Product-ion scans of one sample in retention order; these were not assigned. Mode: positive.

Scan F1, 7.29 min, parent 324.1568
105.0752|3
108.0531|3
113.0350|4
123.0719|3
129.0754|5
130.0642|32
158.0537|7
159.0657|11
267.0829|4
268.1761|3
271.1277|3
277.0853|4
280.0487|3
287.0847|4
290.1188|3
308.1317|4
322.1771|13
324.1559|100

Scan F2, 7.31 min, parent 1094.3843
314.0296|10
315.0456|41
316.0529|17
333.0461|13
348.0391|10
366.0523|19
483.0989|38
524.1141|17
574.1503|17
575.1571|20
592.1555|25
610.1697|32
611.1739|10
834.2645|25
835.2675|19
852.2768|100
853.2753|51
854.2756|17

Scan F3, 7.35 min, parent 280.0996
113.0261|3
115.0472|2
121.0476|2
130.0527|3
131.0456|4
133.0723|2
261.1078|2
262.0879|100
263.0921|18
264.0851|12
280.1025|10

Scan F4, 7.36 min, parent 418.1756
103.0539|26
119.0624|21
125.0479|19
130.0576|36
137.0224|100
138.0201|21
260.0999|25
261.1207|39
269.1095|22
282.1728|83
284.1376|20
288.0804|24
317.0288|30
350.0724|19
366.1387|19
400.1685|26
402.1382|30
416.2008|53

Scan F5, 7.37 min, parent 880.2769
254.0438|25
286.0724|21
315.0434|27
317.0536|46
333.0569|73
358.0645|34
361.0432|100
362.0454|28
398.1158|23
411.9156|25
455.1220|21
493.0213|20
575.1807|25
593.1697|23
610.1700|27
622.1527|41
623.1194|20
639.1603|24

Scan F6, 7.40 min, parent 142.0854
112.0185|54
113.0307|100

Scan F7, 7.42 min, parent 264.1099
92.0522|4
98.0492|6
99.0462|3
103.0528|19
104.0555|18
105.0684|7
107.0446|3
113.0292|7
114.0523|3
115.0540|7
120.0769|34
121.0805|35
122.0871|3
129.0511|4
154.0582|3
168.0637|8
262.1209|34
264.1117|100

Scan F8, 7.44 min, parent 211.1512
97.0562|9
98.0542|37
108.0807|11
109.0838|9
110.0624|9
113.0651|6
114.0903|100
115.0587|17
125.0688|10
127.0837|10
137.0720|5
138.1268|37
139.1278|5
153.0663|6
154.0711|22
155.0738|7
155.1558|12
183.1479|12

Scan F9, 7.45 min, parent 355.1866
97.0427|20
106.0698|13
110.0518|24
124.0726|13
148.1064|13
158.0542|13
282.0976|13
284.1319|34
294.1768|13
309.1732|100
310.1869|42
319.1573|91
320.1629|13
321.1432|22
322.1273|20
337.1854|34
338.1436|30
353.1296|18

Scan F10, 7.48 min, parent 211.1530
97.0475|6
98.0533|41
99.0798|4
109.0816|7
110.0670|5
112.0292|6
113.0687|10
114.0891|100
115.0817|6
125.0688|8
127.0846|9
137.0680|6
138.1275|28
153.0655|6
154.0725|25
155.0725|4
155.1506|10
183.1546|12

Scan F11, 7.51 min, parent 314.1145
96.0357|7
107.0590|10
116.0458|13
118.0706|7
125.0685|29
128.0476|7
147.0854|15
153.0676|8
267.1113|7
270.1096|8
283.1070|100
284.1165|7
286.1232|15
295.1347|9
296.1057|19
297.1335|8
298.1187|41
312.1269|9

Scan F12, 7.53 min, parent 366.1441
98.0518|14
107.0458|15
113.0670|12
114.0547|29
130.0608|39
146.0588|12
158.0635|7
279.0948|9
281.0520|9
303.1044|11
320.1329|9
321.1677|8
335.1097|16
347.1557|17
348.1353|100
349.1496|23
351.1210|8
364.1629|34

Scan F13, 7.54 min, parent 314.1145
92.0516|7
97.0671|12
118.0652|11
120.0425|9
125.0666|29
130.0635|17
132.0434|27
137.0749|7
146.0591|13
147.0898|22
270.1240|39
283.1115|31
288.1361|35
295.1375|8
297.1206|14
298.1189|100
299.1080|10
312.1507|9

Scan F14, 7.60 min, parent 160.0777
99.0318|38
102.0442|100
105.0631|38
132.0592|35
146.0553|35

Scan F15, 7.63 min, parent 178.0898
89.0312|16
90.0366|10
91.0476|16
102.0439|6
103.0508|16
104.0483|54
113.0407|5
114.0411|6
115.0515|100
116.0498|37
117.0544|83
118.0649|20
120.0739|6
130.0680|14
132.0467|43
133.0824|7
140.0478|19
160.0878|12

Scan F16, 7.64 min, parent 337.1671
107.0771|1
118.0600|1
123.0579|1
130.0816|2
154.0677|1
181.0717|3
275.1339|1
277.1406|4
288.1088|2
295.1525|12
296.1646|1
304.9411|2
306.1430|1
318.1599|1
319.1587|4
321.1273|1
335.1359|3
337.1629|100

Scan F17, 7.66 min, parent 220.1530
91.0462|5
99.0068|7
103.0538|26
107.0589|50
108.0957|5
109.0581|4
115.0678|9
117.0476|8
119.0640|4
120.0747|15
123.0457|6
125.0802|10
130.0642|4
135.0908|100
136.0854|8
141.0704|5
143.0486|6
165.0777|4

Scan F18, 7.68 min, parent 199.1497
95.0631|3
96.0746|6
98.0608|6
100.0716|49
102.0438|3
105.0285|4
106.0475|3
108.0597|3
109.0511|12
113.0309|11
113.1100|3
116.0592|3
121.1027|3
126.1256|100
127.1201|5
128.0414|5
154.1254|5
171.1563|11

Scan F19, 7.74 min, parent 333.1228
103.0488|10
118.0637|54
129.0695|9
130.0652|100
158.0687|31
160.0907|9
259.1227|9
271.1001|19
277.1499|9
280.1130|12
288.1551|19
298.1540|11
303.1701|10
314.1236|21
315.1152|50
316.1100|33
317.1354|12
331.1600|17

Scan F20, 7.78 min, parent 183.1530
92.0442|25
96.0512|22
98.0609|21
105.0324|100
106.0325|21
108.0452|24
109.0872|28
113.0393|20
114.0663|24
115.0666|48
116.0604|18
119.8875|8
120.0496|30
122.0547|25
128.0459|18
138.1149|18
140.0419|10
154.0588|18

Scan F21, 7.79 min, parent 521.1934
110.0590|12
277.1490|12
281.0646|11
287.1356|34
298.0933|11
308.0972|10
310.1111|12
311.0657|65
312.1172|17
329.0760|82
330.0888|14
352.0891|46
493.2093|100
494.2128|28
504.2068|13
505.1759|14
516.2100|24
519.2239|11

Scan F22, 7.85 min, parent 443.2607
110.0639|22
114.0944|44
233.1196|56
272.0771|27
273.1456|37
274.1540|92
280.0955|40
289.0964|100
297.1312|32
302.1738|34
311.1983|32
328.1942|34
368.1286|23
411.2112|85
426.1938|37
428.2388|23
429.2347|23
441.1917|89

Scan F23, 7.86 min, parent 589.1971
130.0650|34
278.1164|39
282.1176|31
285.1217|30
300.1379|36
312.1299|41
376.1379|30
380.1582|40
414.1610|23
415.1715|23
416.1599|76
418.1624|25
493.2043|100
494.1966|24
540.1957|23
586.2278|39
587.2435|41
589.2010|63

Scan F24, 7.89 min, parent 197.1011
91.0501|12
97.0214|12
102.0494|17
103.0487|11
105.0709|14
115.0546|100
127.0541|28
128.0531|28
130.0757|17
131.0605|12
132.0559|12
135.1068|13
146.0537|11
154.0589|63
155.0763|24
181.0768|34
182.0883|11
183.1119|12

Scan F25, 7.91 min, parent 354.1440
107.0484|100
130.0654|15
136.0732|10
146.0755|17
261.0868|77
262.0906|21
267.0735|22
293.1143|13
311.0725|19
329.0792|15
334.1506|13
335.1028|18
336.1310|19
337.1544|14
338.0455|10
351.9889|16
352.1457|36
354.1410|54

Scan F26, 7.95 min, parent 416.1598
102.0938|10
129.0662|8
130.0686|35
158.0589|12
159.0741|9
265.1393|11
283.1308|11
294.0833|9
300.1184|16
305.1508|12
318.1667|10
342.1581|12
353.0974|10
396.1707|11
398.1413|16
399.1721|26
414.1788|15
416.1609|100

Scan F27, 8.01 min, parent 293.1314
98.0543|8
100.0684|10
103.0563|21
105.0714|14
107.0421|22
119.0458|9
129.0652|8
130.0648|100
136.0695|13
149.0248|8
158.0595|22
159.0645|17
163.0767|10
257.0850|15
260.1180|9
261.0724|11
274.0944|16
291.1040|16

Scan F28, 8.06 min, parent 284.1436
91.0533|35
95.0780|39
104.0618|84
105.0654|53
107.0462|58
110.0542|32
111.0579|33
117.0541|42
130.0622|58
135.0631|32
147.0109|35
265.1423|36
265.2124|29
266.0763|35
267.1340|46
268.1163|80
282.1323|75
284.1422|100

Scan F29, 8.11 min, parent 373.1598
94.0629|26
105.0861|25
107.0533|28
110.0689|72
123.0743|64
124.0535|27
130.0602|60
283.0457|26
309.2674|25
313.1401|37
316.1252|34
329.1795|57
331.1416|32
339.1582|29
354.1756|60
355.1717|32
356.2098|61
371.1689|100

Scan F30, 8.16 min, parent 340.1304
106.0708|58
149.1160|50
253.1156|53
272.0959|81
293.0110|50
294.1101|54
300.1349|69
300.2019|47
305.1541|50
305.2735|48
308.2208|47
317.1532|48
321.1456|100
322.0977|95
322.1689|87
323.1307|99
324.1222|49
338.1284|72

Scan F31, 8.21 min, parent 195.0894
93.0439|25
94.0677|43
100.0714|100
104.0487|25
106.0638|92
108.0413|25
109.0738|29
110.9899|27
111.0363|28
113.0950|38
115.0473|27
116.1044|26
118.0827|38
122.0963|36
138.0331|36
150.0831|26
168.0727|24
176.0759|31

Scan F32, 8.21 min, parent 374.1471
96.0388|29
105.0648|33
107.0561|32
122.0623|39
130.0625|31
144.0571|37
164.0830|33
270.1053|32
312.1186|28
313.1243|32
315.1089|100
327.1164|29
346.1345|25
347.2114|64
355.1899|44
355.7007|25
357.1439|70
372.1742|88

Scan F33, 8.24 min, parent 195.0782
94.0553|82
96.0385|43
98.0440|38
100.0760|59
103.0541|35
106.0625|100
107.0529|41
109.0622|55
111.0472|40
119.0810|38
120.0592|61
122.0033|29
122.0939|80
125.0748|39
126.0121|46
133.0786|36
150.0811|39
167.0739|35

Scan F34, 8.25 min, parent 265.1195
91.0410|50
99.0407|38
103.0522|34
105.0365|46
115.0571|35
116.0548|65
118.0578|38
119.0249|43
125.0645|36
130.0238|38
136.0445|38
145.0738|52
149.1050|36
150.1356|40
153.0718|46
193.0846|34
263.0840|100
263.1921|36

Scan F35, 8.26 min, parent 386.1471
102.0876|54
103.1021|5
110.0594|7
122.0698|6
123.0768|22
130.0592|7
132.0638|6
136.0628|33
137.0582|7
147.0908|5
268.1344|5
284.1806|6
302.2044|6
356.0564|5
368.1592|8
369.1924|100
370.1830|25
384.1269|9

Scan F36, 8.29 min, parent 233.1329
92.0495|30
99.0470|35
100.0651|25
103.0520|100
104.0359|32
106.0563|25
110.0552|21
115.0462|26
117.0438|25
118.0281|26
120.0811|50
128.0500|33
129.0423|25
134.0510|23
137.0714|35
146.0842|22
160.1314|24
186.0909|31

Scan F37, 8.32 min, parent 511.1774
269.1322|42
271.1042|43
294.0831|43
298.1107|69
299.1092|89
300.1313|35
301.0688|53
312.1281|72
317.1464|40
319.0429|52
325.1506|43
339.1325|37
347.2497|45
354.1336|58
383.1441|53
475.2064|67
491.1685|42
509.2408|100

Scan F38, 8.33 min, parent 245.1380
91.0498|9
93.0658|4
97.0669|3
98.0542|26
103.0522|72
104.0560|8
105.0652|6
112.0253|4
118.0651|2
119.0682|3
120.0798|100
121.0806|14
125.0696|8
126.0548|3
131.0511|6
137.0712|6
153.0673|7
154.0735|17

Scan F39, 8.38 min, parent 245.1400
91.0500|8
97.0396|5
98.0533|22
103.0518|70
104.0571|11
105.0673|5
112.0274|6
119.0694|2
120.0796|100
121.0816|9
125.0692|6
126.0704|2
131.0493|5
137.0691|5
148.0741|3
153.0652|8
154.0751|22
172.1117|2

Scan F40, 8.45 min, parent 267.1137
86.0881|25
95.0348|25
103.0660|26
104.0519|24
105.0712|38
106.0620|40
110.0419|22
114.0374|23
121.0502|22
123.1132|33
127.0340|31
132.0569|21
134.0572|38
141.0659|26
176.0643|24
177.1187|22
265.1000|63
267.1166|100

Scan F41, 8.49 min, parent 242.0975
91.0508|100
92.0572|6
95.0111|4
98.0506|4
103.0559|15
107.0136|13
120.0771|13
124.0423|44
125.0413|2

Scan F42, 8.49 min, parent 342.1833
109.0752|10
110.0810|3
130.0641|4
137.0686|4
152.0700|3
259.1021|3
296.1636|8
297.1015|4
298.1869|12
299.1853|5
306.1419|3
314.2166|3
323.1063|5
325.1744|3
326.0877|4
340.1050|4
340.3524|3
342.1805|100

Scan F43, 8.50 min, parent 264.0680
91.0444|40
103.0498|100
104.0397|77
107.0703|100
110.0544|43
117.0714|94
121.0555|64
122.0807|46
130.0278|48
132.0372|53
133.0557|77
136.0402|46
146.0907|44
150.0664|46
155.0819|49
157.0437|49
169.0820|38
262.1059|46

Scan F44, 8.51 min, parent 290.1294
92.0484|6
102.0508|6
104.0459|7
115.0549|6
118.0619|16
120.0439|7
122.0618|24
125.0702|74
126.0678|16
130.0654|12
131.0723|10
132.0457|16
195.0699|11
270.1059|18
271.1035|9
273.1172|18
288.1126|7
290.1272|100

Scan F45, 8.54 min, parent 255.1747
91.0584|5
95.0150|5
95.0802|8
97.0622|19
98.0534|12
101.0270|4
102.0886|8
103.0487|7
105.0625|5
108.0552|4
112.1085|21
115.0473|8
121.0755|6
130.1224|100
131.1231|6
133.0693|7
138.1184|5
140.1008|9

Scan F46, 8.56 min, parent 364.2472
91.0481|39
107.0397|37
108.0398|57
127.0586|37
134.0490|41
272.0733|39
273.0979|52
307.1300|69
311.1880|37
317.9935|39
318.0978|41
330.2037|37
334.1319|37
345.1277|46
346.1346|79
347.1535|38
349.1512|58
362.1555|100

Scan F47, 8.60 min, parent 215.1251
91.0596|72
95.0688|36
97.0982|29
100.0514|39
102.0316|36
103.0505|94
110.0334|33
113.0371|40
114.0245|34
114.0867|33
115.0672|58
115.9680|37
117.0499|46
118.0670|100
120.0350|43
122.0784|32
128.0582|32
140.1445|39

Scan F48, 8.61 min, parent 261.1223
91.0512|62
92.0542|6
100.0170|7
103.0510|100
104.0554|18
105.0706|7
107.0498|7
108.0778|7
110.0561|17
113.0688|10
114.0534|8
117.0638|12
118.0603|8
119.0516|23
120.0789|82
136.0606|9
143.0680|9
261.1239|70

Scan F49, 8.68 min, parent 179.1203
91.0489|15
93.0522|30
103.0542|13
106.0860|20
107.0591|13
108.0664|100
109.0840|16
110.0102|16
112.0434|17
120.0504|13
121.0646|29
127.0499|16
130.0676|13
131.0746|27
135.0903|34
136.1051|23
137.0671|24
151.1276|22

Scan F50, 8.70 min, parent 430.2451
98.0928|23
99.0390|22
115.0381|31
123.1145|26
130.0657|49
267.0905|25
298.1751|18
304.1126|17
315.0320|17
333.1765|17
352.1199|18
366.1278|19
410.1872|18
411.1922|19
412.1938|18
414.1627|32
428.1937|40
428.3211|100

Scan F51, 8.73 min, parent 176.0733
91.0524|6
102.0437|10
103.0512|49
104.0559|5
117.0563|6
118.0640|39
119.0676|6
128.0491|2
129.0471|2
130.0642|100
131.0666|12
158.0647|5

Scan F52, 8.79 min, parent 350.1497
103.0500|4
104.0501|3
107.0446|4
116.0478|2
130.0642|100
131.0665|13
135.0894|2
146.0560|3
271.0130|3
274.1025|4
306.1514|3
307.1331|2
320.1605|3
348.1714|5

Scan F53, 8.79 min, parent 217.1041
91.0510|5
100.0359|13
102.0417|4
103.0507|42
104.0546|5
117.0579|5
118.0639|72
119.0690|7
128.0492|3
130.0642|100
131.0672|13
140.0485|2
157.0746|9
158.0657|6
175.0878|2

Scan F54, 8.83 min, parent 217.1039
91.0499|7
100.0359|12
102.0433|4
103.0516|43
104.0553|5
117.0590|6
118.0638|69
119.0654|6
128.0472|3
129.0566|3
130.0637|100
131.0670|15
140.0510|2
157.0767|9
158.0612|3

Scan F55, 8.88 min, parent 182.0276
93.0549|17
94.9873|47
97.0347|10
107.0467|11
109.0974|9
110.0027|100
110.9989|23
111.9989|28
113.0040|22
113.9806|18
119.0929|9
122.0018|20
123.0063|26
123.9838|10
139.0099|18
147.0831|10
149.9964|39
166.9984|21

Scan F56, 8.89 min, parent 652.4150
130.0644|12
270.1745|9
293.1218|9
302.1847|9
306.1407|12
314.1065|14
342.1306|10
350.1412|31
436.1688|9
437.1740|22
438.1747|13
441.2656|10
445.1636|12
506.1870|9
547.3469|10
635.3829|100
636.3757|40
650.2606|9

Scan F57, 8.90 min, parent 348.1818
103.0521|26
107.0516|11
110.0632|16
130.0652|100
149.0560|12
259.0742|12
272.0975|36
287.0943|10
297.1011|12
298.1122|13
302.0975|15
314.1000|15
329.1594|17
330.1660|34
331.1523|11
333.1252|15
346.1611|13
346.2754|12

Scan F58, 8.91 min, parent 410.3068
98.0943|6
105.0675|35
106.0722|6
110.0589|5
120.0735|9
126.0518|5
279.0945|5
294.0752|5
310.1007|4
350.1948|5
351.1665|4
365.1547|5
377.1197|4
394.1422|5
395.2766|27
396.2676|4
408.1930|8
410.3031|100

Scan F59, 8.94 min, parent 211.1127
98.0535|5
102.0446|5
115.0531|100
116.0496|13
128.0585|14
129.0610|16
130.0637|10
132.0621|5
140.0502|14
141.0564|5
142.0701|9
146.0541|10
147.0827|4
154.0656|62
155.0704|36
156.0728|8
181.0801|15
182.0856|21

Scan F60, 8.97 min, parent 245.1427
91.0500|4
98.0552|27
99.0575|2
103.0521|50
104.0563|5
105.0667|4
112.0251|4
120.0800|100
121.0820|11
125.0684|4
131.0474|2
137.0692|4
153.0665|6
154.0739|16

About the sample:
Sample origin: Bacteria (unidentified marine isolate)
MS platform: micrOTOF-Q II
Preparation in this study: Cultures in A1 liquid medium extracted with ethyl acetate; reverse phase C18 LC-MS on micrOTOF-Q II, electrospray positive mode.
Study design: Marine bacteria isolates were grown in A1 liquid medium and extracted with ethyl acetate for molecular networking. Isolates are annotated with insecticidal and cytotoxic activity and origin.
Method: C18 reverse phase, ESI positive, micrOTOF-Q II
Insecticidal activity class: C
Material: bacterial culture extract
Extract: ethyl acetate
Medium: A1 liquid medium
Project: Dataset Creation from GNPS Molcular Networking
